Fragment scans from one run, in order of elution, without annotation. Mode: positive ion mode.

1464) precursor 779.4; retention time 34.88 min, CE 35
437.2;0.12 / 480.3;0.27 / 534.3;0.14 / 551.3;0.34 / 647.4;0.13 / 664.4;0.40 / 665.8;0.11 / 666.4;0.35 / 734.4;0.15 / 743.6;0.09 / 744.4;0.17 / 751.4;0.38 / 761.4;0.64 / 762.4;1.00

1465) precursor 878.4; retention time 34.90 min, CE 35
551.3;0.11 / 664.5;0.11 / 692.6;0.07 / 761.4;0.16 / 763.5;0.09 / 764.8;0.12 / 765.4;0.44 / 779.4;0.13 / 833.5;0.12 / 842.7;0.08 / 843.5;0.13 / 850.5;0.60 / 860.5;0.81 / 861.5;1.00

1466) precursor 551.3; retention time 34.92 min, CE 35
249.1;0.06 / 252.1;0.27 / 324.1;0.06 / 347.2;0.10 / 363.2;0.09 / 381.2;0.06 / 437.3;0.11 / 438.2;0.14 / 506.3;0.13 / 516.3;0.16 / 523.3;0.33 / 532.7;0.12 / 533.6;0.62 / 534.3;1.00

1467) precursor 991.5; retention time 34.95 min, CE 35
551.3;0.12 / 664.5;0.12 / 777.4;0.11 / 860.4;0.27 / 862.5;0.10 / 876.6;0.10 / 877.8;0.12 / 878.5;0.85 / 892.6;0.24 / 946.6;0.17 / 956.6;0.16 / 963.5;0.69 / 973.5;0.98 / 974.6;1.00

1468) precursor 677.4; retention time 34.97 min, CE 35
232.1;0.31 / 257.0;0.45 / 303.3;0.38 / 375.2;0.57 / 400.3;0.44 / 401.3;0.25 / 404.1;0.42 / 417.3;0.92 / 446.1;0.54 / 472.2;0.36 / 517.4;0.25 / 642.5;0.47 / 659.3;1.00 / 660.4;0.91

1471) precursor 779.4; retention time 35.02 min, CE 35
437.2;0.13 / 480.2;0.28 / 534.2;0.16 / 551.3;0.33 / 636.4;0.07 / 646.4;0.08 / 647.4;0.15 / 664.4;0.46 / 666.3;0.49 / 734.4;0.15 / 744.4;0.23 / 751.4;0.40 / 761.4;0.77 / 762.4;1.00

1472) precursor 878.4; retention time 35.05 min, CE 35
551.3;0.12 / 650.4;0.07 / 664.5;0.12 / 666.4;0.06 / 692.5;0.09 / 761.4;0.17 / 763.6;0.08 / 765.4;0.54 / 779.5;0.13 / 833.4;0.17 / 843.5;0.16 / 850.5;0.62 / 860.4;0.89 / 861.4;1.00

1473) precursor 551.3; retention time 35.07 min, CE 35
252.1;0.23 / 324.2;0.05 / 347.3;0.09 / 363.1;0.06 / 365.2;0.05 / 437.2;0.11 / 438.2;0.10 / 506.2;0.14 / 515.5;0.05 / 516.3;0.12 / 523.3;0.30 / 532.6;0.07 / 533.3;0.43 / 534.2;1.00

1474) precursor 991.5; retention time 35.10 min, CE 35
551.4;0.12 / 664.5;0.11 / 805.5;0.12 / 860.5;0.19 / 861.5;0.11 / 876.6;0.12 / 878.4;1.00 / 892.5;0.19 / 946.4;0.20 / 956.6;0.14 / 963.6;0.66 / 972.8;0.23 / 973.5;0.82 / 974.4;0.99

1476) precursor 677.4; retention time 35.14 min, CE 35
257.0;0.34 / 333.3;0.29 / 375.1;0.27 / 400.3;0.30 / 404.2;0.35 / 417.2;0.78 / 446.2;0.45 / 472.3;0.27 / 562.8;0.27 / 583.0;0.27 / 642.4;0.41 / 658.8;0.95 / 659.7;1.00 / 660.5;0.79

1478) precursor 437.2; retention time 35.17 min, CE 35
156.1;0.07 / 221.0;0.11 / 249.1;0.65 / 264.2;0.07 / 267.1;0.57 / 290.0;0.08 / 324.2;0.23 / 352.1;0.12 / 391.1;0.11 / 392.2;0.07 / 409.2;0.99 / 418.4;0.14 / 419.2;1.00 / 420.1;0.08

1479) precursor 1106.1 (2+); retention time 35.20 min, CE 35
779.5;0.19 / 878.5;0.47 / 956.5;0.30 / 991.7;0.31 / 1087.6;0.40 / 1088.8;1.00 / 1091.6;0.57 / 1092.6;0.25 / 1220.6;0.35 / 1333.7;0.49 / 1334.7;0.25 / 1432.8;0.31 / 1547.8;0.41 / 1548.6;0.26

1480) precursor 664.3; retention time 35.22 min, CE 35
375.2;0.10 / 403.3;0.15 / 404.1;0.16 / 446.3;0.09 / 472.2;0.13 / 517.3;0.18 / 551.4;0.28 / 619.4;0.18 / 628.4;0.11 / 629.4;0.17 / 636.3;0.47 / 645.6;0.29 / 646.4;0.84 / 647.4;1.00

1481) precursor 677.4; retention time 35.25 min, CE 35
232.2;0.17 / 257.0;0.20 / 303.2;0.17 / 375.2;0.28 / 400.3;0.20 / 404.1;0.21 / 417.3;0.50 / 446.1;0.14 / 472.3;0.18 / 517.3;0.13 / 583.0;0.15 / 642.4;0.28 / 659.1;1.00 / 660.4;0.75

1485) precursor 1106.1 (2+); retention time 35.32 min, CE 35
664.5;0.31 / 779.4;0.26 / 878.5;0.41 / 991.5;0.32 / 1087.7;0.53 / 1088.7;1.00 / 1089.7;0.36 / 1091.6;0.63 / 1220.7;0.37 / 1333.7;0.52 / 1432.7;0.35 / 1433.8;0.26 / 1547.7;0.47 / 1548.7;0.47

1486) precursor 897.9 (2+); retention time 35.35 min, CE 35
447.3;0.25 / 633.4;0.11 / 690.4;0.36 / 691.5;0.10 / 777.4;1.00 / 778.4;0.29 / 879.9;0.28 / 880.6;0.26 / 1000.4;0.41 / 1001.6;0.11 / 1018.3;0.18 / 1087.6;0.12 / 1330.5;0.14 / 1348.4;0.10

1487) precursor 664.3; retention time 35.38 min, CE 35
375.3;0.12 / 403.3;0.17 / 404.2;0.16 / 446.1;0.15 / 472.1;0.12 / 517.4;0.13 / 551.3;0.25 / 619.3;0.20 / 628.3;0.16 / 629.3;0.21 / 636.4;0.45 / 645.8;0.46 / 646.6;0.84 / 647.4;1.00

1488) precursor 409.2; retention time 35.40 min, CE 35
178.1;0.92 / 206.0;0.43 / 221.0;0.14 / 235.2;0.10 / 263.1;0.55 / 296.2;0.07 / 364.6;0.09 / 365.2;0.12 / 368.0;0.06 / 388.7;0.07 / 390.4;0.22 / 391.1;1.00 / 392.3;0.86 / 409.0;0.07

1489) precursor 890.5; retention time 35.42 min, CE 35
447.3;0.11 / 633.5;0.09 / 690.4;0.33 / 753.8;0.10 / 775.8;0.11 / 777.5;0.16 / 795.8;0.07 / 846.5;0.08 / 854.0;0.09 / 854.7;0.12 / 855.5;0.13 / 871.4;0.19 / 872.4;1.00 / 873.5;0.50

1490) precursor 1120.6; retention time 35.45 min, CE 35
860.5;0.13 / 878.6;0.16 / 973.5;0.13 / 989.7;0.10 / 991.6;0.13 / 1007.5;0.60 / 1021.6;0.12 / 1075.6;0.13 / 1085.5;0.10 / 1092.6;0.41 / 1101.4;0.11 / 1102.0;0.54 / 1102.7;1.00 / 1103.6;0.66

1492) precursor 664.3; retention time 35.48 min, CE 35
375.1;0.11 / 403.3;0.15 / 404.2;0.13 / 472.2;0.10 / 517.3;0.13 / 551.2;0.29 / 619.5;0.17 / 627.9;0.09 / 628.6;0.09 / 629.3;0.18 / 636.5;0.37 / 645.6;0.30 / 646.4;0.81 / 647.4;1.00

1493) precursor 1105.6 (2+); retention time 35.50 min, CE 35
664.4;0.42 / 779.4;0.42 / 878.4;0.52 / 956.7;0.47 / 991.5;0.56 / 1087.7;0.51 / 1088.6;1.00 / 1089.5;0.48 / 1091.5;0.82 / 1220.6;0.54 / 1333.7;0.78 / 1432.7;0.49 / 1547.8;0.45 / 1548.8;0.49

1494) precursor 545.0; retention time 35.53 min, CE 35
175.0;0.04 / 184.0;0.03 / 317.4;0.04 / 356.0;0.76 / 384.0;1.00 / 385.0;0.04 / 386.1;0.04 / 431.2;0.05 / 450.9;0.04 / 501.1;0.04 / 509.1;0.07 / 525.8;0.04 / 526.8;0.53 / 528.1;0.05

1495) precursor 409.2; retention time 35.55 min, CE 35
178.2;1.00 / 206.1;0.37 / 221.1;0.15 / 235.2;0.12 / 263.2;0.51 / 296.1;0.09 / 365.1;0.19 / 366.2;0.08 / 373.1;0.09 / 389.2;0.08 / 390.3;0.15 / 391.1;0.96 / 392.1;0.95 / 408.9;0.09

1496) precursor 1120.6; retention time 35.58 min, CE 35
551.4;0.11 / 765.3;0.11 / 860.6;0.11 / 878.5;0.21 / 989.3;0.12 / 991.5;0.16 / 1007.5;0.47 / 1074.6;0.10 / 1075.6;0.11 / 1084.9;0.22 / 1092.6;0.45 / 1101.9;0.43 / 1102.7;1.00 / 1103.7;0.91

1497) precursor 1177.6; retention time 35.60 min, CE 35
860.5;0.20 / 878.6;0.31 / 973.8;0.11 / 991.6;0.15 / 1047.8;0.14 / 1064.6;0.35 / 1078.4;0.17 / 1102.6;0.26 / 1141.4;0.17 / 1149.7;0.47 / 1150.5;0.19 / 1158.5;0.26 / 1159.6;1.00 / 1160.7;0.54

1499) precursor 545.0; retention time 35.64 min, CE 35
184.1;0.04 / 356.0;0.69 / 357.1;0.03 / 383.9;1.00 / 385.1;0.05 / 386.0;0.04 / 431.3;0.04 / 451.0;0.03 / 501.1;0.04 / 509.1;0.04 / 525.1;0.03 / 526.2;0.13 / 527.1;0.29 / 528.3;0.04

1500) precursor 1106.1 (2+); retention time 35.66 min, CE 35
779.2;0.24 / 878.4;0.29 / 956.8;0.20 / 991.6;0.47 / 1087.6;0.36 / 1088.6;1.00 / 1089.4;0.55 / 1091.6;0.52 / 1220.5;0.33 / 1333.8;0.52 / 1334.7;0.22 / 1432.8;0.37 / 1547.8;0.52 / 1548.7;0.39

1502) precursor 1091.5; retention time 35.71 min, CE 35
773.5;0.16 / 840.4;0.16 / 857.5;0.33 / 874.6;0.21 / 911.0;0.21 / 920.5;0.16 / 927.2;0.17 / 928.3;0.23 / 945.5;0.26 / 1056.7;0.26 / 1057.5;0.16 / 1072.5;0.46 / 1073.4;1.00 / 1074.6;0.92

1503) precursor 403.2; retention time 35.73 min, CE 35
186.0;0.11 / 218.3;0.10 / 257.1;0.19 / 359.1;0.10 / 361.8;0.06 / 367.1;0.16 / 368.2;0.15 / 383.0;0.07 / 384.4;0.33 / 385.1;0.82 / 386.2;1.00 / 387.0;0.16 / 388.0;0.06 / 402.9;0.09

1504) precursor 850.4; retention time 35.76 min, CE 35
551.3;0.13 / 605.5;0.23 / 647.4;0.12 / 664.5;0.45 / 718.0;0.14 / 718.6;0.32 / 735.9;0.19 / 762.5;0.14 / 779.4;1.00 / 814.0;0.16 / 820.5;0.12 / 831.2;0.19 / 832.2;0.83 / 833.3;0.87

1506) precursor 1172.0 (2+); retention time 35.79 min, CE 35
580.3;0.37 / 784.4;0.36 / 841.4;1.00 / 1011.6;0.33 / 1056.7;0.35 / 1068.6;0.91 / 1069.6;0.29 / 1100.3;0.36 / 1154.3;0.82 / 1345.6;0.45 / 1432.7;0.37 / 1576.8;0.31 / 1633.8;0.61 / 1634.8;0.32

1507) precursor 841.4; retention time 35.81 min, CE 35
484.3;0.10 / 502.4;0.11 / 563.2;0.10 / 631.5;0.11 / 649.3;0.13 / 727.2;0.15 / 794.8;0.08 / 804.8;0.11 / 805.7;0.11 / 806.6;0.17 / 811.5;0.09 / 822.5;0.19 / 823.4;0.65 / 824.4;1.00

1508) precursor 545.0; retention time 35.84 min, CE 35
175.2;0.03 / 184.0;0.04 / 317.2;0.03 / 356.0;0.74 / 384.0;1.00 / 385.0;0.05 / 386.1;0.05 / 450.8;0.04 / 501.2;0.05 / 509.1;0.04 / 525.2;0.03 / 526.4;0.18 / 527.2;0.25 / 528.2;0.06

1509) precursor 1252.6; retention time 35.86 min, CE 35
614.3;0.19 / 685.4;0.16 / 742.3;0.08 / 799.4;0.12 / 946.6;0.10 / 1003.7;0.08 / 1060.5;0.08 / 1124.7;0.25 / 1187.9;0.10 / 1216.9;0.12 / 1217.6;0.23 / 1234.0;0.32 / 1234.7;1.00 / 1235.6;0.35

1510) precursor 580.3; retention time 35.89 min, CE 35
388.3;0.09 / 464.3;0.16 / 466.1;0.16 / 486.0;0.09 / 533.9;0.11 / 535.8;0.08 / 543.5;0.09 / 544.3;0.15 / 545.3;0.22 / 551.4;0.13 / 560.0;0.08 / 561.2;0.18 / 562.1;1.00 / 563.2;0.59

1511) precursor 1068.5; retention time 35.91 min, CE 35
528.4;0.08 / 729.4;0.07 / 767.4;0.07 / 876.5;0.09 / 953.9;0.08 / 1014.2;0.05 / 1032.7;0.21 / 1033.7;0.12 / 1038.5;0.07 / 1048.5;0.07 / 1049.4;0.14 / 1050.4;1.00 / 1051.6;0.57 / 1053.3;0.06

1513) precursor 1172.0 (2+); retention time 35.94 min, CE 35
580.3;0.33 / 784.4;0.36 / 841.5;0.98 / 1056.7;0.40 / 1068.6;0.91 / 1100.3;0.34 / 1153.7;0.28 / 1154.5;1.00 / 1345.8;0.54 / 1432.8;0.38 / 1519.7;0.27 / 1576.7;0.28 / 1633.7;0.49 / 1634.7;0.32

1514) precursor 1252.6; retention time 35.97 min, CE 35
543.4;0.10 / 614.3;0.09 / 685.3;0.16 / 946.5;0.13 / 953.6;0.09 / 1003.4;0.10 / 1010.7;0.08 / 1067.6;0.08 / 1124.7;0.22 / 1192.7;0.13 / 1217.6;0.35 / 1234.0;0.25 / 1234.7;1.00 / 1235.8;0.40

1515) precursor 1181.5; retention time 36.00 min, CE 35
557.4;0.11 / 614.4;0.15 / 692.4;0.11 / 732.6;0.09 / 875.3;0.17 / 989.5;0.09 / 1067.7;0.17 / 1127.1;0.17 / 1127.9;0.14 / 1129.2;0.14 / 1146.7;0.27 / 1162.8;0.26 / 1163.6;1.00 / 1164.6;0.68

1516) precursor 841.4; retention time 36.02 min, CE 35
502.2;0.11 / 563.3;0.12 / 649.4;0.12 / 705.0;0.13 / 718.6;0.11 / 726.9;0.20 / 746.9;0.12 / 805.0;0.25 / 806.3;0.25 / 822.2;0.10 / 822.8;0.47 / 823.6;1.00 / 824.5;1.00 / 825.5;0.10

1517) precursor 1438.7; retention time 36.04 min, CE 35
729.4;0.10 / 800.5;0.11 / 1010.8;0.09 / 1181.5;0.14 / 1373.7;0.16 / 1394.1;0.13 / 1394.9;0.09 / 1402.5;0.09 / 1403.5;0.20 / 1408.8;0.23 / 1413.4;0.11 / 1419.7;0.10 / 1420.7;1.00 / 1421.7;0.27

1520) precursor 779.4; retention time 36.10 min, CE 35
437.3;0.12 / 480.3;0.32 / 534.3;0.15 / 551.3;0.42 / 647.3;0.15 / 664.3;0.54 / 666.4;0.44 / 734.4;0.23 / 743.6;0.11 / 744.4;0.22 / 751.4;0.45 / 760.8;0.39 / 761.6;0.82 / 762.4;1.00

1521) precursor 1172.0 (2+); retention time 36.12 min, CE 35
580.4;0.29 / 784.5;0.32 / 841.5;1.00 / 1068.6;0.84 / 1069.6;0.38 / 1100.4;0.34 / 1153.8;0.64 / 1154.7;0.44 / 1345.7;0.33 / 1432.8;0.41 / 1576.7;0.26 / 1633.8;0.46 / 1634.8;0.26 / 1780.9;0.26

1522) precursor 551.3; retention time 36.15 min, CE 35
252.2;0.18 / 347.3;0.07 / 363.1;0.08 / 437.2;0.10 / 438.2;0.11 / 506.2;0.13 / 507.1;0.06 / 514.6;0.05 / 515.4;0.06 / 516.3;0.13 / 523.3;0.24 / 532.4;0.14 / 533.2;0.67 / 534.2;1.00

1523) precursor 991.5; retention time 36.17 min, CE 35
664.3;0.13 / 805.6;0.11 / 860.6;0.24 / 876.6;0.17 / 877.6;0.15 / 878.5;0.93 / 892.5;0.23 / 927.5;0.12 / 946.6;0.17 / 956.6;0.17 / 963.6;0.59 / 972.7;0.22 / 973.6;1.00 / 974.6;0.89

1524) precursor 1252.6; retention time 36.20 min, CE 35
614.0;0.17 / 742.4;0.12 / 799.2;0.12 / 875.3;0.14 / 946.4;0.24 / 1003.4;0.13 / 1060.6;0.12 / 1124.6;0.39 / 1198.1;0.14 / 1216.4;0.12 / 1217.6;0.37 / 1233.8;0.31 / 1234.7;1.00 / 1235.6;0.46

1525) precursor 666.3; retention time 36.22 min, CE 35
438.3;0.16 / 480.4;0.22 / 551.3;0.31 / 553.2;0.14 / 571.9;0.10 / 620.0;0.12 / 621.3;0.11 / 630.2;0.22 / 631.3;0.31 / 637.5;0.17 / 638.4;0.19 / 647.4;0.48 / 648.2;1.00 / 649.2;0.61

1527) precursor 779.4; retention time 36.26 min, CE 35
437.1;0.12 / 480.2;0.25 / 534.2;0.13 / 551.3;0.34 / 646.5;0.12 / 647.4;0.14 / 664.4;0.50 / 666.4;0.43 / 734.5;0.18 / 744.4;0.24 / 751.4;0.31 / 760.8;0.28 / 761.5;0.78 / 762.4;1.00

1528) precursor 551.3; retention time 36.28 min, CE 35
252.2;0.18 / 347.2;0.09 / 363.2;0.08 / 437.1;0.12 / 438.2;0.14 / 457.0;0.07 / 506.4;0.13 / 515.4;0.06 / 516.3;0.13 / 523.2;0.33 / 530.9;0.06 / 532.3;0.13 / 533.2;0.77 / 534.2;1.00

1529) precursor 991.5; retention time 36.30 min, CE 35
664.4;0.11 / 854.5;0.10 / 860.5;0.22 / 877.0;0.14 / 878.5;0.83 / 892.5;0.17 / 927.6;0.10 / 946.5;0.18 / 955.6;0.11 / 956.6;0.18 / 963.5;0.55 / 972.7;0.18 / 973.6;0.93 / 974.6;1.00

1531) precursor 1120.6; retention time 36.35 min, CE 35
878.4;0.19 / 934.5;0.09 / 989.3;0.12 / 991.6;0.13 / 1007.5;0.45 / 1021.4;0.13 / 1075.4;0.11 / 1076.7;0.09 / 1083.9;0.16 / 1085.0;0.16 / 1092.6;0.39 / 1101.7;0.56 / 1102.6;1.00 / 1103.6;0.98

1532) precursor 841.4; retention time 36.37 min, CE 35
705.0;0.23 / 718.8;0.23 / 726.8;0.29 / 727.5;0.21 / 794.9;0.18 / 796.9;0.18 / 804.7;0.37 / 805.5;0.21 / 806.6;0.20 / 820.7;0.29 / 822.0;0.19 / 822.9;0.88 / 823.6;0.91 / 824.5;1.00

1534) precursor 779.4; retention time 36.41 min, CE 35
437.2;0.09 / 480.3;0.20 / 534.3;0.14 / 551.3;0.32 / 646.6;0.09 / 647.4;0.12 / 664.0;0.09 / 664.6;0.38 / 666.3;0.36 / 734.4;0.18 / 744.4;0.17 / 751.3;0.31 / 761.3;1.00 / 762.5;0.78

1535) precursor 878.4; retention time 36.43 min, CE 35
551.3;0.12 / 664.5;0.15 / 692.6;0.09 / 761.4;0.21 / 763.5;0.11 / 765.5;0.57 / 779.5;0.15 / 833.4;0.18 / 842.1;0.11 / 843.4;0.24 / 850.5;0.76 / 859.8;0.30 / 860.6;1.00 / 861.5;0.93

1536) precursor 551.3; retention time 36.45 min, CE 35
252.1;0.24 / 347.2;0.09 / 363.2;0.07 / 437.2;0.12 / 438.1;0.14 / 456.9;0.06 / 506.2;0.11 / 507.0;0.05 / 515.0;0.10 / 516.3;0.17 / 523.5;0.20 / 532.5;0.21 / 533.3;0.75 / 534.2;1.00

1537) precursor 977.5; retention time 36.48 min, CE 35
569.4;0.04 / 633.5;0.06 / 654.2;0.04 / 701.2;0.04 / 718.4;0.03 / 750.5;0.04 / 798.5;0.04 / 814.3;0.05 / 862.6;0.09 / 896.6;0.03 / 913.5;1.00 / 958.9;0.10 / 959.7;0.12 / 960.5;0.08

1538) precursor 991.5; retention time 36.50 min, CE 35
805.5;0.10 / 860.5;0.17 / 876.6;0.09 / 877.8;0.08 / 878.5;0.68 / 892.6;0.14 / 927.5;0.08 / 946.6;0.13 / 956.7;0.08 / 963.5;0.50 / 972.6;0.09 / 973.5;1.00 / 974.4;0.87 / 982.2;0.08

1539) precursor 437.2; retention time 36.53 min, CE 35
156.1;0.07 / 178.1;0.06 / 221.1;0.12 / 249.1;0.52 / 251.2;0.07 / 267.2;0.39 / 290.2;0.06 / 319.2;0.05 / 324.2;0.16 / 352.2;0.07 / 409.2;0.78 / 417.1;0.05 / 419.1;1.00 / 420.1;0.06

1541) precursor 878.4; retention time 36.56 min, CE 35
551.3;0.11 / 664.5;0.11 / 692.5;0.09 / 761.4;0.16 / 763.5;0.10 / 764.8;0.10 / 765.5;0.48 / 779.3;0.15 / 832.6;0.08 / 833.5;0.14 / 843.4;0.15 / 850.5;0.58 / 860.4;0.83 / 861.4;1.00

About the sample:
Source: Homo sapiens
Mass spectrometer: Thermo LTQ XL
Sample: material: sweat; method: gel loaded with 175ug_Peptide; treatment: exercise on treadmill; fraction: gel slice 12; chromatography: Reversed phase; Easy-Spray PepMap 50µm x 150µm, 100Å, 2µm
Project: The in-gel proteomic characterization of exercise-induced sweat - (part III)
